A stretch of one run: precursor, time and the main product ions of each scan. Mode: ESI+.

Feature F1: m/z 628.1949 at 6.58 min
{223.044, 52};
{224.046, 14};
{225.024, 25};
{266.981, 15};
{281.037, 11};
{284.995, 47};
{299.050, 44};
{300.051, 14};
{355.060, 100};
{356.061, 31};
{357.059, 26};
{359.020, 17};
{360.019, 11};
{371.092, 21}

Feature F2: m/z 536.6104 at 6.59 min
{237.098, 1};
{256.244, 3};
{284.283, 2};
{284.318, 2};
{284.993, 2};
{311.283, 3};
{534.589, 2};
{536.610, 100}

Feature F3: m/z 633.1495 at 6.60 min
{223.045, 6};
{225.027, 4};
{266.985, 3};
{284.993, 6};
{285.997, 3};
{286.993, 5};
{299.052, 5};
{301.046, 6};
{355.060, 8};
{356.060, 8};
{357.060, 16};
{358.061, 3};
{361.016, 3};
{633.150, 100}

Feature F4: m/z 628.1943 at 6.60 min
{223.045, 59};
{225.025, 25};
{266.984, 10};
{281.038, 10};
{284.996, 38};
{299.049, 47};
{300.050, 12};
{355.060, 100};
{356.062, 35};
{357.058, 17};
{359.017, 25};
{360.019, 12};
{371.092, 20};
{372.091, 9}

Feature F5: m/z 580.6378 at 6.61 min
{242.829, 2};
{268.284, 5};
{296.318, 22};
{297.319, 6};
{298.329, 2};
{300.319, 3};
{324.351, 19};
{325.351, 4};
{352.383, 9};
{353.387, 4};
{562.629, 3};
{563.634, 5};
{578.648, 7};
{580.638, 100}

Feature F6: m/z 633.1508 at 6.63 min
{223.047, 9};
{225.049, 5};
{268.981, 6};
{285.996, 6};
{286.992, 6};
{299.045, 9};
{301.050, 6};
{355.062, 12};
{356.069, 5};
{357.059, 21};
{358.058, 6};
{359.018, 5};
{631.371, 6};
{633.149, 100}

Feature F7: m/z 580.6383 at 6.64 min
{268.291, 4};
{296.318, 19};
{300.312, 4};
{324.352, 22};
{325.354, 7};
{352.385, 7};
{353.390, 4};
{356.381, 2};
{562.627, 6};
{563.627, 4};
{578.571, 2};
{578.625, 4};
{578.659, 6};
{580.638, 100}

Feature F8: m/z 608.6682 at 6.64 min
{223.046, 4};
{225.022, 3};
{284.993, 3};
{296.319, 20};
{297.316, 3};
{300.315, 3};
{352.385, 14};
{353.387, 3};
{355.064, 4};
{356.067, 2};
{590.655, 10};
{591.663, 3};
{606.656, 6};
{608.670, 100}

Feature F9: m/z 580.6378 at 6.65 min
{95.052, 2};
{268.283, 5};
{296.318, 16};
{297.322, 5};
{324.351, 18};
{325.351, 3};
{328.350, 2};
{352.384, 7};
{562.629, 6};
{563.637, 4};
{577.364, 2};
{578.646, 7};
{580.637, 100}

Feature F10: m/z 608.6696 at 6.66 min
{80.910, 2};
{284.997, 3};
{296.317, 15};
{297.324, 4};
{299.059, 3};
{352.387, 15};
{353.391, 8};
{437.195, 3};
{590.662, 7};
{591.659, 3};
{606.644, 5};
{608.671, 100}

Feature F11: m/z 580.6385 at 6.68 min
{268.284, 7};
{296.318, 19};
{297.325, 6};
{300.313, 3};
{324.352, 22};
{325.351, 3};
{352.382, 7};
{562.629, 10};
{563.631, 3};
{578.588, 2};
{578.660, 8};
{580.639, 100}

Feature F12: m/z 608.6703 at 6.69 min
{225.022, 3};
{235.110, 3};
{296.318, 16};
{297.323, 4};
{300.313, 3};
{324.349, 3};
{338.369, 3};
{352.382, 19};
{353.388, 3};
{355.061, 4};
{356.378, 4};
{590.666, 4};
{606.652, 6};
{608.668, 100}

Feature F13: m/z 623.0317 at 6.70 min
{289.931, 6};
{331.944, 10};
{351.952, 7};
{393.963, 22};
{413.971, 15};
{415.966, 10};
{455.983, 21};
{457.978, 6};
{475.990, 22};
{477.984, 36};
{540.004, 96};
{541.004, 10};
{558.015, 29};
{623.032, 100}

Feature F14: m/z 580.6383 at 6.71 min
{268.283, 11};
{269.291, 2};
{282.312, 2};
{283.250, 3};
{296.317, 13};
{297.320, 4};
{324.352, 15};
{325.350, 2};
{328.346, 4};
{352.383, 10};
{562.630, 5};
{563.635, 7};
{578.660, 7};
{580.638, 100}

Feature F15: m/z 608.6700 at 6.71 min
{184.870, 3};
{283.259, 3};
{296.319, 17};
{297.328, 3};
{300.312, 2};
{305.241, 2};
{352.383, 17};
{353.386, 8};
{355.058, 5};
{590.664, 8};
{591.656, 4};
{606.654, 5};
{606.698, 2};
{608.671, 100}

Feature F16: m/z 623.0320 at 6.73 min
{289.929, 7};
{331.943, 11};
{351.952, 9};
{393.962, 19};
{413.970, 12};
{415.965, 12};
{455.982, 15};
{457.977, 6};
{475.990, 18};
{477.985, 35};
{540.004, 88};
{541.006, 9};
{558.015, 30};
{623.032, 100}

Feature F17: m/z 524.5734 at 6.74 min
{268.285, 34};
{269.288, 6};
{270.299, 1};
{272.281, 5};
{273.282, 1};
{282.304, 2};
{283.248, 3};
{296.318, 35};
{297.322, 10};
{300.315, 4};
{506.569, 6};
{507.569, 3};
{522.595, 48};
{524.573, 100}

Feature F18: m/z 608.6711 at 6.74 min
{223.044, 2};
{285.000, 2};
{296.318, 22};
{297.321, 4};
{300.313, 3};
{324.345, 2};
{352.384, 14};
{353.388, 8};
{355.062, 3};
{356.378, 2};
{590.652, 6};
{606.543, 2};
{606.659, 5};
{608.670, 100}

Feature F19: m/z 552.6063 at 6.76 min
{268.285, 1};
{282.301, 2};
{296.318, 58};
{297.322, 12};
{298.326, 2};
{300.313, 7};
{301.317, 1};
{324.350, 1};
{534.595, 8};
{535.598, 4};
{536.601, 1};
{550.625, 4};
{552.606, 100}

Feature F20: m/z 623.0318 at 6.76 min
{289.930, 5};
{331.943, 10};
{351.950, 7};
{393.963, 17};
{413.971, 12};
{415.965, 11};
{455.982, 13};
{457.977, 6};
{475.989, 19};
{477.984, 29};
{540.004, 88};
{541.007, 10};
{558.014, 26};
{623.032, 100}

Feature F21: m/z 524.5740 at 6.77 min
{254.267, 2};
{268.285, 32};
{269.291, 8};
{272.279, 3};
{282.301, 1};
{283.253, 1};
{296.318, 31};
{297.322, 10};
{300.314, 3};
{301.321, 1};
{506.563, 9};
{507.566, 4};
{522.596, 55};
{524.575, 100}

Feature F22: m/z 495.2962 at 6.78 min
{493.215, 5};
{495.296, 100}

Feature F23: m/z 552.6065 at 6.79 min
{268.285, 1};
{282.302, 3};
{296.319, 53};
{297.322, 13};
{298.325, 1};
{300.314, 7};
{301.315, 1};
{324.352, 1};
{325.355, 1};
{534.597, 7};
{535.599, 4};
{550.626, 6};
{552.606, 100}

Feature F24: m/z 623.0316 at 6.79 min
{289.929, 5};
{331.944, 11};
{351.951, 8};
{393.964, 17};
{413.970, 11};
{415.966, 13};
{455.982, 17};
{457.978, 4};
{475.990, 18};
{477.985, 35};
{540.004, 91};
{541.006, 10};
{558.014, 30};
{623.031, 100}

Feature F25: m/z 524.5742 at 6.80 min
{254.268, 1};
{268.285, 33};
{269.290, 4};
{272.281, 2};
{283.246, 1};
{296.318, 36};
{297.322, 5};
{300.313, 3};
{324.346, 2};
{506.564, 8};
{507.569, 5};
{522.501, 1};
{522.595, 42};
{524.573, 100}

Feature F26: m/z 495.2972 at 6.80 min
{237.095, 7};
{492.373, 5};
{495.296, 100}

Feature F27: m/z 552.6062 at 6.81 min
{268.286, 1};
{282.300, 2};
{283.307, 1};
{296.318, 58};
{297.322, 14};
{298.327, 2};
{300.313, 6};
{301.317, 1};
{324.352, 1};
{534.596, 9};
{535.598, 4};
{550.625, 6};
{552.606, 100}

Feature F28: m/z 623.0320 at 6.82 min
{289.929, 8};
{331.943, 10};
{351.949, 7};
{393.963, 18};
{413.969, 10};
{415.966, 11};
{455.983, 15};
{457.981, 5};
{475.990, 19};
{477.985, 34};
{540.004, 85};
{541.007, 9};
{558.015, 28};
{623.032, 100}

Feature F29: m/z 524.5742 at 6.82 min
{268.285, 39};
{269.287, 6};
{270.300, 2};
{272.278, 3};
{282.303, 1};
{283.251, 2};
{296.319, 32};
{297.321, 8};
{300.316, 2};
{324.351, 1};
{506.566, 8};
{507.567, 4};
{522.594, 39};
{524.574, 100}

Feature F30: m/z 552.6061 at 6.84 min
{268.289, 2};
{282.303, 3};
{296.318, 61};
{297.322, 15};
{298.328, 1};
{300.313, 6};
{301.316, 1};
{324.352, 1};
{534.596, 8};
{535.598, 4};
{536.605, 1};
{550.629, 4};
{552.606, 100}

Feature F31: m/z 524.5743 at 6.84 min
{254.267, 2};
{268.286, 34};
{269.288, 6};
{272.281, 5};
{273.285, 2};
{282.304, 2};
{283.248, 1};
{296.318, 34};
{297.321, 10};
{300.318, 3};
{506.563, 9};
{507.568, 3};
{522.595, 47};
{524.574, 100}

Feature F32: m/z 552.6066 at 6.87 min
{268.284, 1};
{282.302, 3};
{283.307, 1};
{296.318, 63};
{297.323, 13};
{298.328, 1};
{300.314, 6};
{301.317, 1};
{324.351, 1};
{534.596, 8};
{535.598, 4};
{550.626, 4};
{552.606, 100}

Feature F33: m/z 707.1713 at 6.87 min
{184.051, 13};
{223.046, 6};
{225.038, 3};
{284.994, 5};
{299.055, 5};
{300.049, 5};
{355.064, 4};
{356.063, 6};
{357.060, 9};
{358.058, 4};
{361.015, 8};
{373.088, 4};
{432.079, 3};
{707.172, 100}

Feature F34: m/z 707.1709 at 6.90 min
{184.051, 11};
{223.046, 6};
{284.994, 5};
{299.053, 7};
{300.048, 4};
{301.046, 4};
{355.061, 8};
{356.062, 7};
{357.059, 13};
{358.058, 4};
{359.021, 5};
{361.015, 6};
{373.089, 4};
{707.170, 100}

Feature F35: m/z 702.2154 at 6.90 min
{184.051, 20};
{223.044, 46};
{225.025, 18};
{281.036, 16};
{284.996, 29};
{299.048, 47};
{300.049, 15};
{355.061, 100};
{356.061, 35};
{357.058, 19};
{359.019, 40};
{360.021, 16};
{371.093, 31};
{429.082, 22}

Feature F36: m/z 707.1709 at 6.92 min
{184.053, 7};
{223.046, 6};
{284.994, 4};
{285.999, 4};
{299.048, 7};
{300.051, 3};
{301.047, 4};
{355.061, 6};
{356.060, 7};
{357.058, 11};
{358.062, 4};
{359.021, 7};
{360.019, 4};
{707.171, 100}

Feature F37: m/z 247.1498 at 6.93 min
{107.028, 11};
{124.057, 100};
{125.060, 9};
{148.060, 24};
{149.065, 5};
{165.088, 4};
{189.090, 2};
{240.865, 3}

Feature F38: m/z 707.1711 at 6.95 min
{184.052, 7};
{223.044, 5};
{224.046, 3};
{225.027, 3};
{285.997, 3};
{299.049, 5};
{301.046, 3};
{355.063, 6};
{356.067, 5};
{357.060, 14};
{359.022, 4};
{360.020, 3};
{361.015, 4};
{707.171, 100}

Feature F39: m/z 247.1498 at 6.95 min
{83.026, 4};
{107.028, 8};
{124.058, 100};
{125.061, 4};
{148.061, 26};
{165.090, 10}

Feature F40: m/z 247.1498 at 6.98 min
{83.025, 3};
{107.028, 7};
{124.057, 100};
{125.060, 7};
{148.060, 26};
{149.065, 3};
{165.087, 11};
{189.092, 2};
{245.090, 3}

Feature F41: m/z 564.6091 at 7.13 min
{184.869, 5};
{208.189, 6};
{267.255, 8};
{282.267, 24};
{283.267, 7};
{284.280, 10};
{299.291, 7};
{310.300, 33};
{311.286, 12};
{312.307, 9};
{328.331, 5};
{561.367, 5};
{561.413, 6};
{564.607, 100}

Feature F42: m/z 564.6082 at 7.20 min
{267.252, 6};
{268.257, 5};
{281.278, 7};
{282.266, 45};
{283.272, 7};
{284.280, 8};
{299.293, 13};
{300.300, 4};
{309.315, 11};
{310.300, 48};
{311.301, 11};
{312.319, 6};
{327.328, 10};
{564.608, 100}

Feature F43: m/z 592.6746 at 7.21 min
{171.002, 2};
{311.308, 2};
{312.310, 4};
{340.346, 3};
{497.275, 3};
{589.559, 4};
{590.418, 3};
{592.676, 100}

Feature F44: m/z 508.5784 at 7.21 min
{209.061, 4};
{256.246, 16};
{256.283, 5};
{283.249, 14};
{284.244, 4};
{284.315, 3};
{506.471, 3};
{508.578, 100}

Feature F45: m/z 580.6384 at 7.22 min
{268.285, 8};
{282.302, 1};
{296.318, 18};
{297.321, 7};
{300.315, 3};
{324.350, 20};
{325.352, 6};
{328.345, 2};
{352.387, 6};
{353.387, 3};
{562.627, 8};
{563.628, 3};
{578.656, 10};
{580.638, 100}

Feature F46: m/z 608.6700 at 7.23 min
{123.087, 2};
{137.032, 2};
{296.318, 24};
{297.323, 3};
{324.350, 2};
{352.385, 17};
{353.389, 6};
{355.060, 2};
{590.656, 5};
{591.658, 4};
{605.398, 1};
{606.573, 2};
{606.657, 4};
{608.670, 100}

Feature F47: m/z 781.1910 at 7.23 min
{73.008, 5};
{223.043, 10};
{284.999, 7};
{299.053, 8};
{300.048, 9};
{355.059, 16};
{356.059, 13};
{357.058, 20};
{359.018, 6};
{360.021, 7};
{361.017, 6};
{373.090, 5};
{431.083, 5};
{781.191, 100}

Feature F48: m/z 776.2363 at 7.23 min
{167.031, 15};
{223.044, 25};
{225.026, 12};
{284.997, 18};
{297.070, 16};
{299.049, 50};
{300.051, 14};
{355.060, 100};
{356.061, 36};
{357.059, 26};
{359.020, 45};
{371.089, 27};
{372.092, 16};
{429.081, 18}

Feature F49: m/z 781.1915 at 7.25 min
{223.045, 7};
{284.994, 6};
{299.049, 11};
{300.049, 9};
{301.046, 6};
{355.059, 18};
{356.060, 12};
{357.057, 16};
{359.022, 6};
{361.016, 11};
{371.091, 7};
{373.088, 8};
{431.079, 6};
{781.190, 100}

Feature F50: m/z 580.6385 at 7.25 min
{268.285, 7};
{269.288, 2};
{296.319, 18};
{297.324, 4};
{300.314, 2};
{310.339, 2};
{324.351, 23};
{325.355, 5};
{328.347, 2};
{352.384, 9};
{562.628, 5};
{563.637, 5};
{578.652, 8};
{580.638, 100}

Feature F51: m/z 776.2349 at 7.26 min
{223.045, 29};
{225.026, 12};
{281.037, 11};
{284.998, 22};
{297.069, 11};
{299.050, 41};
{300.050, 13};
{355.060, 100};
{356.060, 36};
{357.059, 22};
{359.019, 32};
{371.092, 26};
{372.092, 15};
{429.083, 20}

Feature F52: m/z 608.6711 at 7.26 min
{123.011, 2};
{296.320, 22};
{297.323, 4};
{300.314, 2};
{352.384, 14};
{353.383, 4};
{356.377, 2};
{437.176, 2};
{590.661, 6};
{591.658, 3};
{605.438, 2};
{606.655, 3};
{606.687, 3};
{608.669, 100}

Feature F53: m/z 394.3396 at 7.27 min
{134.068, 15};
{153.026, 2};
{293.156, 1};
{322.241, 3};
{323.249, 3};
{394.338, 100}

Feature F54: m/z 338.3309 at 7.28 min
{83.048, 26};
{88.040, 17};
{95.051, 34};
{97.030, 21};
{97.067, 26};
{100.043, 27};
{107.054, 27};
{109.069, 28};
{111.049, 23};
{135.088, 30};
{149.105, 17};
{256.248, 100};
{257.255, 21};
{338.332, 35}

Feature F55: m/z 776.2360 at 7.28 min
{223.044, 22};
{225.026, 11};
{281.039, 12};
{284.997, 17};
{297.069, 11};
{299.050, 45};
{300.050, 12};
{355.060, 100};
{356.060, 27};
{357.060, 21};
{359.019, 38};
{360.018, 12};
{371.090, 24};
{429.080, 20}

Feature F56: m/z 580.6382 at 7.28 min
{268.285, 4};
{269.291, 2};
{296.319, 13};
{297.321, 2};
{300.315, 2};
{311.287, 2};
{324.351, 14};
{325.352, 5};
{352.384, 6};
{353.387, 3};
{562.626, 7};
{563.630, 5};
{578.661, 8};
{580.638, 100}

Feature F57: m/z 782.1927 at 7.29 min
{223.043, 5};
{224.044, 3};
{299.053, 5};
{355.058, 8};
{356.064, 6};
{357.058, 10};
{358.058, 6};
{359.020, 3};
{360.018, 3};
{361.019, 6};
{372.091, 3};
{373.088, 5};
{432.079, 3};
{782.192, 100}

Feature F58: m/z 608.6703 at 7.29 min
{296.318, 19};
{297.320, 2};
{300.305, 1};
{324.352, 1};
{338.373, 1};
{352.386, 21};
{353.386, 4};
{356.379, 3};
{437.182, 1};
{590.662, 7};
{591.678, 2};
{605.422, 1};
{606.664, 4};
{608.670, 100}

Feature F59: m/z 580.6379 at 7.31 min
{268.287, 6};
{282.267, 2};
{282.302, 2};
{296.319, 19};
{297.323, 4};
{324.352, 19};
{325.356, 6};
{328.344, 2};
{352.382, 6};
{356.379, 3};
{562.628, 9};
{563.640, 3};
{578.659, 9};
{580.637, 100}

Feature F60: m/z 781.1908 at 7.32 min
{223.046, 7};
{284.996, 7};
{299.051, 9};
{300.046, 6};
{301.049, 6};
{343.005, 5};
{355.060, 17};
{356.064, 16};
{357.055, 14};
{358.064, 5};
{359.019, 9};
{361.020, 7};
{371.095, 5};
{781.190, 100}

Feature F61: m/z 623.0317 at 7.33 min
{289.930, 5};
{331.943, 12};
{351.951, 9};
{393.963, 18};
{413.970, 13};
{415.966, 14};
{455.982, 17};
{457.977, 6};
{475.989, 21};
{477.985, 34};
{540.004, 92};
{541.007, 9};
{558.016, 26};
{623.031, 100}

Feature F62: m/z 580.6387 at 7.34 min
{268.285, 5};
{282.268, 2};
{296.318, 16};
{297.323, 2};
{300.314, 5};
{324.350, 14};
{325.356, 4};
{352.382, 7};
{353.389, 2};
{562.628, 6};
{563.626, 2};
{578.620, 4};
{578.659, 8};
{580.638, 100}

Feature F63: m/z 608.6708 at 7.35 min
{284.997, 1};
{296.318, 25};
{297.321, 4};
{352.384, 21};
{353.388, 4};
{355.060, 2};
{356.378, 3};
{434.323, 1};
{590.659, 6};
{591.660, 3};
{592.669, 1};
{606.432, 2};
{606.663, 3};
{608.670, 100}

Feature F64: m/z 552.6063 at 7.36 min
{268.285, 1};
{282.300, 3};
{283.304, 1};
{296.318, 61};
{297.321, 14};
{298.327, 2};
{300.314, 6};
{301.316, 1};
{324.353, 2};
{534.595, 10};
{535.598, 4};
{536.607, 1};
{550.628, 5};
{552.606, 100}

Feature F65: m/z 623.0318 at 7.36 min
{289.929, 6};
{331.942, 10};
{351.952, 8};
{393.963, 19};
{413.970, 10};
{415.965, 10};
{455.982, 16};
{457.979, 5};
{475.988, 18};
{477.985, 35};
{540.004, 85};
{541.008, 9};
{558.015, 28};
{623.031, 100}

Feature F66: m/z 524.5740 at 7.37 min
{190.880, 1};
{254.270, 2};
{268.285, 37};
{269.289, 8};
{272.282, 3};
{273.279, 1};
{282.301, 2};
{296.319, 31};
{297.322, 7};
{300.314, 4};
{506.564, 9};
{507.567, 3};
{522.594, 41};
{524.574, 100}

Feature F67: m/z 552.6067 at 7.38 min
{268.286, 1};
{282.301, 3};
{296.318, 64};
{297.322, 14};
{298.328, 1};
{300.313, 5};
{301.317, 1};
{324.352, 1};
{534.594, 9};
{535.598, 4};
{536.600, 1};
{550.624, 5};
{552.606, 100}

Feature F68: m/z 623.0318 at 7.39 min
{289.929, 5};
{331.942, 9};
{351.950, 6};
{393.963, 17};
{413.971, 10};
{415.966, 13};
{455.983, 16};
{457.978, 5};
{475.987, 18};
{477.985, 32};
{540.003, 84};
{541.008, 9};
{558.014, 26};
{623.031, 100}

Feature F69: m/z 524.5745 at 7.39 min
{190.879, 1};
{254.270, 2};
{268.286, 31};
{269.287, 6};
{270.298, 2};
{272.278, 3};
{296.319, 34};
{297.323, 8};
{300.314, 2};
{506.562, 8};
{507.567, 5};
{508.569, 1};
{522.593, 38};
{524.574, 100}

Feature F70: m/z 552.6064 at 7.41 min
{268.284, 1};
{282.303, 3};
{296.319, 62};
{297.322, 14};
{298.326, 1};
{300.313, 7};
{301.315, 1};
{324.353, 2};
{534.595, 9};
{535.596, 4};
{550.627, 5};
{552.606, 100}

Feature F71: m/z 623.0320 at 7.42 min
{289.930, 6};
{331.943, 9};
{351.950, 5};
{393.964, 18};
{413.971, 10};
{415.966, 10};
{455.981, 15};
{457.978, 5};
{475.989, 18};
{477.985, 30};
{540.003, 86};
{541.006, 9};
{558.015, 24};
{623.031, 100}

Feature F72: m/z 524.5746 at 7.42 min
{254.267, 2};
{268.285, 29};
{269.289, 7};
{270.302, 2};
{272.281, 5};
{282.298, 1};
{283.249, 2};
{296.319, 34};
{297.322, 10};
{300.314, 4};
{506.563, 9};
{507.564, 4};
{522.594, 49};
{524.574, 100}

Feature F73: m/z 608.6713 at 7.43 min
{97.067, 1};
{237.093, 2};
{296.319, 17};
{297.321, 3};
{300.317, 2};
{352.383, 18};
{353.386, 6};
{355.064, 2};
{356.379, 2};
{590.657, 8};
{591.668, 5};
{606.537, 2};
{606.655, 5};
{608.670, 100}

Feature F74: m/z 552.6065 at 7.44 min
{268.285, 1};
{282.302, 3};
{296.319, 60};
{297.321, 13};
{298.326, 1};
{300.313, 6};
{301.317, 1};
{324.352, 1};
{534.595, 8};
{535.597, 4};
{550.624, 5};
{552.606, 100}

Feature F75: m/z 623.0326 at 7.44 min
{269.922, 4};
{289.930, 5};
{331.942, 10};
{351.952, 6};
{393.963, 17};
{413.971, 13};
{415.966, 12};
{455.982, 16};
{475.989, 20};
{477.985, 32};
{540.004, 82};
{541.005, 8};
{558.015, 25};
{623.032, 100}

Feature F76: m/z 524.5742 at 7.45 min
{123.012, 1};
{190.881, 2};
{268.285, 34};
{269.288, 6};
{270.292, 1};
{272.278, 3};
{296.319, 31};
{297.323, 9};
{300.315, 3};
{301.321, 1};
{506.566, 7};
{507.568, 3};
{522.594, 41};
{524.573, 100}

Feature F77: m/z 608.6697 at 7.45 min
{85.066, 2};
{296.317, 22};
{297.323, 4};
{300.313, 3};
{352.385, 21};
{353.386, 4};
{356.382, 3};
{437.188, 3};
{438.198, 2};
{590.663, 5};
{591.662, 4};
{606.409, 2};
{606.655, 5};
{608.670, 100}

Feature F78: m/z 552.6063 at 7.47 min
{268.286, 2};
{282.302, 2};
{296.318, 61};
{297.322, 13};
{298.329, 1};
{300.313, 6};
{301.316, 1};
{324.350, 1};
{352.383, 1};
{534.595, 7};
{535.599, 4};
{550.627, 5};
{552.606, 100}

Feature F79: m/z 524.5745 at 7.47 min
{190.880, 2};
{254.268, 2};
{268.286, 37};
{269.289, 7};
{270.299, 3};
{272.280, 4};
{282.300, 1};
{296.319, 33};
{297.322, 9};
{300.320, 3};
{506.564, 10};
{507.569, 5};
{522.593, 43};
{524.573, 100}

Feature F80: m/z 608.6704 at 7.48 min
{296.319, 16};
{297.322, 6};
{300.316, 3};
{352.385, 18};
{353.387, 4};
{356.378, 4};
{437.190, 2};
{590.659, 9};
{591.661, 3};
{592.669, 2};
{605.430, 2};
{606.655, 3};
{606.687, 4};
{608.670, 100}

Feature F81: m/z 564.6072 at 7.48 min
{267.257, 4};
{281.285, 8};
{282.265, 37};
{283.267, 11};
{284.280, 5};
{299.293, 10};
{300.297, 4};
{309.313, 7};
{310.299, 42};
{311.301, 9};
{312.316, 7};
{327.326, 9};
{328.330, 4};
{564.607, 100}

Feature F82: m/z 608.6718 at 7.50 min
{282.269, 2};
{296.318, 20};
{297.321, 4};
{300.311, 2};
{338.367, 2};
{352.383, 11};
{353.387, 7};
{437.189, 2};
{590.657, 8};
{591.670, 3};
{605.432, 2};
{606.576, 2};
{606.657, 6};
{608.671, 100}

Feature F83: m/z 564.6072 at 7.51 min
{256.250, 2};
{281.282, 7};
{282.265, 32};
{283.266, 7};
{284.281, 8};
{299.293, 8};
{309.316, 9};
{310.298, 33};
{311.303, 9};
{312.313, 4};
{327.328, 7};
{340.350, 2};
{561.400, 3};
{564.606, 100}

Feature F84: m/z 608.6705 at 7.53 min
{296.318, 17};
{297.323, 5};
{300.316, 2};
{324.355, 2};
{352.385, 13};
{353.385, 5};
{437.184, 2};
{590.661, 9};
{591.665, 4};
{605.383, 2};
{605.464, 3};
{606.432, 2};
{606.662, 4};
{608.670, 100}

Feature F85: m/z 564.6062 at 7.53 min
{256.246, 2};
{281.283, 7};
{282.266, 27};
{283.261, 4};
{284.279, 7};
{299.294, 8};
{300.309, 3};
{309.315, 4};
{310.298, 28};
{311.285, 5};
{312.311, 7};
{327.328, 9};
{561.402, 3};
{564.606, 100}

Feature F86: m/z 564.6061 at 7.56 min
{267.253, 3};
{281.285, 2};
{282.265, 18};
{283.270, 4};
{284.279, 3};
{299.293, 5};
{300.309, 3};
{309.317, 3};
{310.297, 23};
{311.301, 5};
{312.315, 4};
{327.323, 5};
{561.399, 2};
{564.607, 100}

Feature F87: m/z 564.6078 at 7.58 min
{281.281, 4};
{282.266, 17};
{283.267, 5};
{284.280, 7};
{296.325, 2};
{299.292, 5};
{309.315, 4};
{310.299, 17};
{311.297, 4};
{312.317, 4};
{327.328, 5};
{561.393, 2};
{562.400, 2};
{564.607, 100}

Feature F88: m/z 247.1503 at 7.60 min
{83.025, 4};
{107.028, 10};
{124.058, 100};
{125.061, 3};
{148.060, 19};
{149.062, 3};
{165.089, 7};
{189.094, 3}

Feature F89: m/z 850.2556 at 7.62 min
{223.046, 21};
{225.025, 9};
{281.036, 10};
{284.995, 14};
{299.049, 28};
{355.060, 100};
{356.060, 31};
{357.057, 19};
{359.018, 32};
{360.020, 11};
{371.092, 42};
{372.095, 13};
{373.083, 10};
{429.083, 23}

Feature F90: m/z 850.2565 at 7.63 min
{223.045, 16};
{225.024, 10};
{284.995, 17};
{299.050, 27};
{300.050, 10};
{341.008, 12};
{355.060, 100};
{356.060, 31};
{357.058, 20};
{359.018, 27};
{371.091, 35};
{372.092, 11};
{373.084, 11};
{429.082, 24}

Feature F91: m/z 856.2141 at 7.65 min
{299.047, 16};
{300.048, 10};
{301.043, 12};
{355.060, 33};
{356.059, 28};
{357.060, 31};
{358.058, 15};
{359.021, 18};
{360.020, 13};
{361.016, 19};
{373.091, 21};
{374.092, 10};
{431.079, 12};
{856.208, 100}

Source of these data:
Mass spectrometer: impact HD
Study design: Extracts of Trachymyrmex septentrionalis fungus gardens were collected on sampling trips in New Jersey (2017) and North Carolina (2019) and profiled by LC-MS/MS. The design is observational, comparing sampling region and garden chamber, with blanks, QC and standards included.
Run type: blank
Data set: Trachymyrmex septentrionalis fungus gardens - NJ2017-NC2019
